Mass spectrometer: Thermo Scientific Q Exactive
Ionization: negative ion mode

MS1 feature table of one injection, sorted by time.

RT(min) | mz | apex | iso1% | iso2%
10.61 | 130.040 | 3.1e5 | - | -
10.62 | 141.069 | 8.3e4 | - | -
10.64 | 87.020 | 2.0e5 | - | -
10.67 | 130.040 | 2.6e5 | - | -
10.70 | 141.071 | 1.1e5 | - | -
10.70 | 124.052 | 8.2e4 | - | -
10.75 | 141.069 | 1.1e5 | - | -
10.75 | 124.051 | 8.0e4 | - | -
10.76 | 140.964 | 1.1e5 | - | -
10.78 | 102.056 | 1.1e5 | - | -
10.80 | 140.962 | 1.0e5 | - | -
10.81 | 130.135 | 1.7e5 | - | -
10.83 | 537.664 | 1.4e5 | - | -
10.83 | 117.019 | 1.8e5 | - | -
10.83 | 297.145 | 9.1e4 | - | -
10.84 | 141.069 | 1.1e5 | - | -
10.84 | 130.039 | 1.5e5 | - | -
10.90 | 141.071 | 1.2e5 | - | -
10.91 | 130.040 | 1.7e5 | - | -
10.91 | 140.964 | 1.3e5 | - | -
10.94 | 141.069 | 1.1e5 | - | -
10.96 | 130.039 | 1.4e5 | - | -
10.96 | 140.963 | 1.3e5 | - | -
10.97 | 141.069 | 1.3e5 | - | -
10.99 | 130.135 | 1.3e5 | - | -
10.99 | 141.071 | 1.2e5 | - | -
10.99 | 180.145 | 1.1e5 | - | -
10.99 | 130.041 | 1.1e5 | - | -
11.00 | 140.964 | 1.3e5 | - | -
11.01 | 526.166 | 1.0e5 | - | -
11.02 | 141.069 | 1.3e5 | - | -
11.02 | 130.134 | 1.3e5 | - | -
11.02 | 116.031 | 1.3e5 | - | -
11.02 | 179.988 | 1.2e5 | - | -
11.04 | 180.142 | 1.4e5 | - | -
11.04 | 123.989 | 1.0e5 | - | -
11.05 | 116.111 | 1.9e5 | - | -
11.05 | 135.971 | 2.3e5 | - | -
11.05 | 93.034 | 1.2e5 | - | -
11.06 | 265.044 | 1.8e5 | - | -
11.06 | 124.051 | 9.8e4 | - | -
11.07 | 195.051 | 1.0e5 | - | -
11.08 | 163.040 | 1.8e5 | - | -
11.08 | 196.994 | 1.7e5 | - | -
11.08 | 140.964 | 1.3e5 | - | -
11.08 | 201.071 | 1.2e5 | - | -
11.08 | 130.040 | 1.2e5 | - | -
11.09 | 224.165 | 4.0e5 | 14 | -
11.09 | 278.000 | 2.5e5 | - | -
11.09 | 200.023 | 2.1e5 | - | -
11.10 | 262.069 | 4.0e5 | - | -
11.10 | 116.112 | 2.5e5 | - | -
11.10 | 254.106 | 2.5e5 | - | -
11.10 | 130.135 | 1.3e5 | - | -
11.10 | 124.052 | 1.1e5 | - | -
11.11 | 235.953 | 2.3e5 | - | -
11.11 | 202.048 | 1.5e5 | 12 | -
11.11 | 236.096 | 1.3e5 | - | -
11.11 | 143.991 | 1.3e5 | - | -
11.11 | 196.025 | 1.2e5 | - | -
11.11 | 183.037 | 9.2e4 | - | -
11.11 | 124.984 | 3.5e5 | - | -
11.11 | 116.031 | 2.2e5 | - | -
11.11 | 154.947 | 1.3e5 | - | -
11.11 | 141.069 | 1.1e5 | - | -
11.12 | 215.014 | 1.1e5 | - | -
11.12 | 221.030 | 8.8e4 | - | -
11.12 | 199.055 | 2.2e5 | - | -
11.13 | 172.957 | 2.6e5 | - | -
11.13 | 179.989 | 1.5e5 | - | -
11.13 | 119.050 | 1.3e5 | - | -
11.13 | 130.039 | 1.2e5 | - | -
11.15 | 141.071 | 1.2e5 | - | -
11.16 | 180.142 | 1.3e5 | - | -
11.16 | 130.134 | 1.1e5 | - | -
11.18 | 140.964 | 1.1e5 | - | -
11.18 | 179.991 | 1.1e5 | - | -
11.18 | 130.041 | 9.1e4 | - | -
11.19 | 225.015 | 3.8e5 | 10 | -
11.19 | 116.032 | 2.6e5 | - | -
11.19 | 222.015 | 1.0e5 | - | -
11.21 | 525.664 | 2.2e5 | - | -
11.22 | 141.070 | 1.5e5 | - | -
11.22 | 166.014 | 1.3e5 | - | -
11.23 | 116.112 | 2.5e5 | - | -
11.23 | 524.656 | 2.1e5 | - | -
11.23 | 180.145 | 1.1e5 | - | -
11.26 | 140.964 | 1.3e5 | - | -
11.26 | 130.041 | 9.1e4 | - | -
11.29 | 183.004 | 1.2e5 | - | -
11.29 | 141.071 | 1.5e5 | - | -
11.30 | 130.136 | 7.9e4 | - | -
11.30 | 123.964 | 7.9e4 | - | -
11.31 | 116.032 | 3.4e5 | - | -
11.31 | 513.664 | 1.1e5 | - | -
11.31 | 306.076 | 9.0e4 | - | -
11.32 | 210.999 | 1.5e5 | - | -
11.32 | 184.032 | 1.1e5 | - | -
11.32 | 368.095 | 8.5e4 | - | -
11.34 | 116.111 | 3.5e5 | - | -
